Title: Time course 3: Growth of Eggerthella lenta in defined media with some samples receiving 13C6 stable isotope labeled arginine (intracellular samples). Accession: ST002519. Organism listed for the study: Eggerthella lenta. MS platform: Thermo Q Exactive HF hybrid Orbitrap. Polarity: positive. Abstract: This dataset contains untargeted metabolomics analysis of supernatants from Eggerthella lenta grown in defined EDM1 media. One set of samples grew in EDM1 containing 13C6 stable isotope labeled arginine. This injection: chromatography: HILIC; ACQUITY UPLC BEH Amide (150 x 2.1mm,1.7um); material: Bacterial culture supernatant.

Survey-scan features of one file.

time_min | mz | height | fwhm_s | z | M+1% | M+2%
9.58 | 115.7192 | 1.2e5 | 3 | - | - | -
9.58 | 132.0658 | 5.6e4 | 7 | - | - | -
9.58 | 104.8811 | 4.4e4 | 3 | - | - | -
9.58 | 77.0389 | 6.9e5 | 3 | 1 | 10 | -
9.58 | 385.1460 | 1.4e5 | 6 | - | - | -
9.58 | 319.1065 | 7.8e4 | 7 | - | - | -
9.58 | 159.0266 | 7.1e4 | 19 | - | - | -
9.58 | 157.0973 | 5.5e4 | 5 | - | - | -
9.59 | 155.0791 | 4.3e5 | 11 | - | - | -
9.59 | 88.0758 | 2.7e5 | 55 | - | - | -
9.59 | 215.1046 | 1.3e5 | 4 | - | - | -
9.59 | 321.1070 | 1.2e5 | 6 | - | - | -
9.59 | 235.0223 | 1.1e5 | 8 | - | - | -
9.59 | 417.0835 | 8.7e4 | 6 | - | - | -
9.59 | 308.1932 | 7.3e4 | 7 | - | - | -
9.59 | 237.0183 | 6.8e4 | 5 | - | - | -
9.59 | 114.1278 | 5.6e4 | 12 | - | - | -
9.59 | 121.0874 | 5.4e4 | 5 | - | - | -
9.61 | 214.1090 | 4.1e5 | 10 | - | - | -
9.61 | 116.0781 | 3.8e5 | 5 | - | - | -
9.61 | 119.0856 | 9.4e4 | 5 | - | - | -
9.62 | 140.9958 | 1.1e5 | 21 | - | - | -
9.63 | 133.1087 | 2.8e5 | 7 | - | - | -
9.63 | 214.1191 | 1.3e5 | 6 | - | - | -
9.63 | 213.9735 | 5.8e4 | 16 | - | - | -
9.64 | 113.0710 | 4.6e5 | 11 | - | - | -
9.64 | 214.0638 | 1.9e5 | 6 | - | - | -
9.64 | 196.1539 | 9.1e4 | 17 | - | - | -
9.64 | 217.0978 | 7.8e4 | 5 | - | - | -
9.64 | 175.1614 | 5.6e4 | 8 | - | - | -
9.64 | 184.9856 | 5.9e5 | 10 | - | - | -
9.64 | 304.0397 | 1.8e5 | 4 | - | - | -
9.64 | 139.9881 | 1.7e5 | 11 | - | - | -
9.64 | 163.0536 | 1.4e5 | 4 | - | - | -
9.64 | 102.1278 | 1.0e5 | 90 | - | - | -
9.64 | 141.9835 | 9.6e4 | 10 | - | - | -
9.64 | 161.0379 | 9.4e4 | 2 | - | - | -
9.64 | 133.0319 | 8.3e4 | 46 | - | - | -
9.64 | 191.1141 | 7.8e4 | 5 | - | - | -
9.64 | 98.9614 | 7.8e4 | 9 | - | - | -
9.64 | 197.1675 | 7.6e4 | 6 | - | - | -
9.64 | 70.5133 | 6.4e4 | 4 | - | - | -
9.64 | 129.0660 | 6.4e4 | 7 | - | - | -
9.64 | 114.9564 | 5.6e4 | 5 | - | - | -
9.64 | 70.5144 | 5.2e4 | 3 | - | - | -
9.65 | 60.0446 | 3.6e5 | 16 | - | - | -
9.65 | 186.9812 | 2.3e5 | 11 | - | - | -
9.65 | 74.0601 | 2.3e5 | 30 | - | - | -
9.65 | 145.9547 | 9.8e4 | 14 | - | - | -
9.65 | 156.0842 | 7.8e4 | 10 | - | - | -
9.65 | 235.1294 | 7.7e4 | 4 | - | - | -
9.65 | 220.1704 | 5.1e4 | 12 | - | - | -
9.65 | 103.0543 | 4.8e4 | 7 | - | - | -
9.66 | 286.9937 | 5.5e4 | 11 | - | - | -
9.66 | 175.0769 | 4.6e4 | 5 | - | - | -
9.67 | 143.9592 | 2.8e5 | 10 | - | - | -
9.67 | 161.9698 | 6.3e4 | 8 | - | - | -
9.67 | 111.0747 | 5.4e4 | 8 | - | - | -
9.69 | 119.0856 | 8.6e4 | 7 | - | - | -
9.69 | 170.1175 | 4.6e4 | 38 | - | - | -
9.70 | 284.9936 | 6.1e4 | 12 | - | - | -
9.71 | 100.1122 | 1.6e5 | 28 | - | - | -
9.71 | 267.1568 | 9.9e4 | 3 | - | - | -
9.71 | 214.2034 | 4.9e4 | 11 | - | - | -
9.71 | 116.0837 | 4.6e4 | 4 | - | - | -
9.71 | 197.1006 | 4.2e4 | 11 | - | - | -
9.72 | 133.1051 | 4.6e5 | 16 | - | - | -
9.72 | 214.1119 | 2.5e5 | 9 | - | - | -
9.72 | 169.0973 | 1.1e5 | 21 | - | - | -
9.72 | 106.0500 | 9.4e4 | 4 | - | - | -
9.72 | 150.1127 | 4.7e4 | 18 | - | - | -
9.73 | 359.0580 | 1.6e5 | 3 | - | - | -
9.73 | 106.0864 | 1.1e5 | 35 | - | - | -
9.73 | 198.0849 | 6.2e4 | 15 | - | - | -
9.73 | 158.0346 | 6.0e4 | 7 | - | - | -
9.73 | 196.1796 | 1.9e5 | 23 | - | - | -
9.73 | 105.0700 | 1.3e5 | 11 | - | - | -
9.73 | 198.1961 | 6.8e4 | 4 | - | - | -
9.73 | 78.0422 | 4.8e4 | 5 | - | - | -
9.75 | 214.0303 | 2.7e5 | 4 | - | - | -
9.75 | 305.1455 | 4.3e4 | 5 | - | - | -
9.78 | 60.0446 | 3.4e5 | 4 | - | - | -
9.78 | 255.0467 | 1.3e5 | 4 | - | - | -
9.78 | 132.1077 | 7.8e4 | 10 | - | - | -
9.78 | 118.0909 | 5.5e4 | 4 | - | - | -
9.79 | 90.0551 | 5.5e5 | 5 | - | - | -
9.79 | 106.0500 | 1.1e5 | 6 | - | - | -
9.79 | 98.0965 | 5.2e4 | 28 | - | - | -
9.79 | 132.0959 | 4.5e4 | 6 | - | - | -
9.80 | 197.1683 | 7.9e4 | 13 | - | - | -
9.80 | 152.0705 | 4.4e4 | 9 | - | - | -
9.81 | 95.0492 | 3.6e5 | 35 | - | - | -
9.81 | 214.1445 | 3.2e5 | 5 | - | - | -
9.81 | 142.9482 | 1.3e5 | 6 | - | - | -
9.81 | 214.0396 | 7.7e4 | 6 | - | - | -
9.81 | 157.0837 | 5.4e4 | 13 | - | - | -
9.81 | 234.9563 | 4.9e4 | 9 | - | - | -
9.82 | 214.0293 | 2.5e5 | 3 | - | - | -
9.82 | 193.9298 | 8.9e4 | 9 | - | - | -
9.82 | 119.0856 | 7.0e4 | 5 | - | - | -
9.82 | 214.0571 | 5.1e4 | 3 | - | - | -
9.82 | 198.1939 | 4.9e4 | 13 | - | - | -
9.84 | 214.2106 | 6.7e4 | 13 | - | - | -
9.84 | 291.9068 | 6.6e4 | 11 | - | - | -
9.85 | 86.0601 | 2.1e5 | 52 | - | - | -
9.85 | 84.0809 | 1.5e5 | 3 | - | - | -
9.85 | 389.0688 | 7.1e4 | 4 | - | - | -
9.85 | 214.1377 | 6.9e4 | 4 | - | - | -
9.85 | 236.9568 | 6.3e4 | 12 | - | - | -
9.85 | 348.8578 | 5.0e4 | 9 | - | - | -
9.86 | 106.0500 | 9.2e4 | 3 | - | - | -
9.87 | 90.0550 | 5.6e5 | 3 | - | - | -
9.87 | 214.9715 | 1.4e5 | 7 | - | - | -
9.88 | 290.1461 | 1.0e5 | 3 | - | - | -
9.88 | 213.9762 | 5.7e4 | 6 | - | - | -
9.88 | 139.0503 | 5.3e4 | 32 | - | - | -
9.88 | 503.0375 | 5.0e4 | 2 | - | - | -
9.88 | 182.1905 | 4.6e4 | 36 | - | - | -
9.88 | 86.0980 | 4.1e4 | 10 | - | - | -
9.89 | 282.0578 | 2.2e5 | 5 | - | - | -
9.89 | 278.9873 | 1.4e5 | 3 | - | - | -
9.89 | 122.0813 | 9.9e4 | 4 | - | - | -
9.89 | 294.9506 | 9.7e4 | 3 | - | - | -
9.89 | 534.9744 | 8.0e4 | 3 | - | - | -
9.89 | 152.9919 | 6.4e4 | 3 | - | - | -
9.90 | 117.0741 | 7.2e5 | 3 | - | - | -
9.90 | 60.2568 | 7.2e5 | 3 | - | - | -
9.90 | 481.0555 | 5.9e5 | 3 | - | - | -
9.90 | 147.1130 | 5.2e5 | 3 | - | - | -
9.90 | 60.2578 | 4.6e5 | 3 | - | - | -
9.90 | 157.0610 | 4.2e5 | 8 | 1 | 13 | -
9.90 | 151.9835 | 2.3e5 | 3 | - | - | -
9.90 | 84.0809 | 1.9e5 | 46 | - | - | -
9.90 | 120.0115 | 1.5e5 | 3 | - | - | -
9.90 | 122.0272 | 1.4e5 | 3 | - | - | -
9.90 | 74.0240 | 1.4e5 | 3 | - | - | -
9.90 | 157.0742 | 1.3e5 | 3 | - | - | -
9.90 | 77.0374 | 1.0e5 | 4 | - | - | -
9.90 | 483.0514 | 9.6e4 | 3 | - | - | -
9.90 | 265.0087 | 9.6e4 | 3 | - | - | -
9.90 | 562.3441 | 8.4e4 | 7 | - | - | -
9.90 | 245.0229 | 8.2e4 | 3 | - | - | -
9.90 | 119.0855 | 6.8e4 | 4 | - | - | -
9.90 | 158.0925 | 6.7e4 | 3 | - | - | -
9.90 | 195.0256 | 6.7e4 | 2 | - | - | -
9.90 | 431.0430 | 6.3e4 | 10 | - | - | -
9.90 | 60.7559 | 5.7e4 | 2 | - | - | -
9.91 | 60.0446 | 3.4e5 | 7 | - | - | -
9.92 | 214.0314 | 3.4e5 | 3 | - | - | -
9.92 | 354.0425 | 3.3e5 | 4 | - | - | -
9.92 | 214.1437 | 2.1e5 | 2 | - | - | -
9.92 | 224.0595 | 2.0e5 | 8 | - | - | -
9.92 | 74.0601 | 1.9e5 | 8 | - | - | -
9.92 | 214.9771 | 1.0e5 | 18 | - | - | -
9.92 | 197.1680 | 8.5e4 | 22 | - | - | -
9.92 | 196.1836 | 7.3e4 | 9 | - | - | -
9.92 | 215.1089 | 5.9e4 | 5 | - | - | -
9.93 | 106.0499 | 1.0e5 | 5 | - | - | -
9.93 | 177.0870 | 4.8e4 | 11 | - | - | -
9.94 | 133.0279 | 8.8e4 | 2 | - | - | -
9.94 | 214.1299 | 6.2e4 | 23 | - | - | -
9.95 | 137.9833 | 5.5e4 | 3 | - | - | -
9.96 | 74.0601 | 2.1e5 | 2 | - | - | -
9.96 | 469.1178 | 1.1e5 | 3 | - | - | -
9.96 | 234.9478 | 6.6e4 | 5 | - | - | -
9.96 | 214.0471 | 6.2e4 | 4 | - | - | -
9.97 | 60.0446 | 3.9e5 | 12 | - | - | -
9.97 | 70.0652 | 3.9e5 | 4 | - | - | -
9.97 | 214.0291 | 2.2e5 | 3 | - | - | -
9.99 | 214.0568 | 9.8e4 | 9 | - | - | -
9.99 | 106.0500 | 9.4e4 | 5 | - | - | -
9.99 | 142.9387 | 7.0e4 | 6 | - | - | -
9.99 | 200.0743 | 5.3e4 | 18 | - | - | -
10.00 | 61.0399 | 3.0e5 | 8 | - | - | -
10.00 | 198.1769 | 2.3e5 | 14 | - | - | -
10.00 | 440.1276 | 1.0e5 | 3 | - | - | -
10.00 | 196.1561 | 8.3e4 | 11 | - | - | -
10.00 | 158.0344 | 5.9e4 | 4 | - | - | -
10.00 | 130.1592 | 5.6e4 | 28 | - | - | -
10.02 | 196.1658 | 4.3e5 | 6 | - | - | -
10.02 | 114.0915 | 4.1e5 | 61 | - | - | -
10.02 | 196.1799 | 1.9e5 | 23 | - | - | -
10.02 | 198.1955 | 7.7e4 | 9 | - | - | -
10.02 | 196.1206 | 6.6e4 | 7 | - | - | -
10.02 | 119.0856 | 6.2e4 | 6 | - | - | -
10.02 | 220.1703 | 5.1e4 | 12 | - | - | -
10.03 | 78.0422 | 5.5e4 | 16 | - | - | -
10.03 | 214.1363 | 5.2e4 | 11 | - | - | -
10.03 | 214.3113 | 4.6e4 | 8 | - | - | -
10.04 | 133.0973 | 6.5e5 | 11 | - | - | -
10.04 | 90.0551 | 5.5e5 | 6 | 1 | 5 | -
10.04 | 120.0656 | 5.1e5 | 19 | - | - | -
10.04 | 133.1054 | 4.5e5 | 81 | 1 | 7 | -
10.04 | 70.0653 | 4.3e5 | 3 | - | - | -
10.04 | 95.0492 | 4.2e5 | 10 | - | - | -
10.04 | 214.1090 | 3.8e5 | 6 | - | - | -
10.04 | 86.0601 | 2.0e5 | 11 | - | - | -
10.04 | 113.0710 | 1.6e5 | 30 | - | - | -
10.04 | 214.0393 | 6.2e4 | 8 | - | - | -
10.04 | 219.0481 | 6.0e4 | 51 | - | - | -
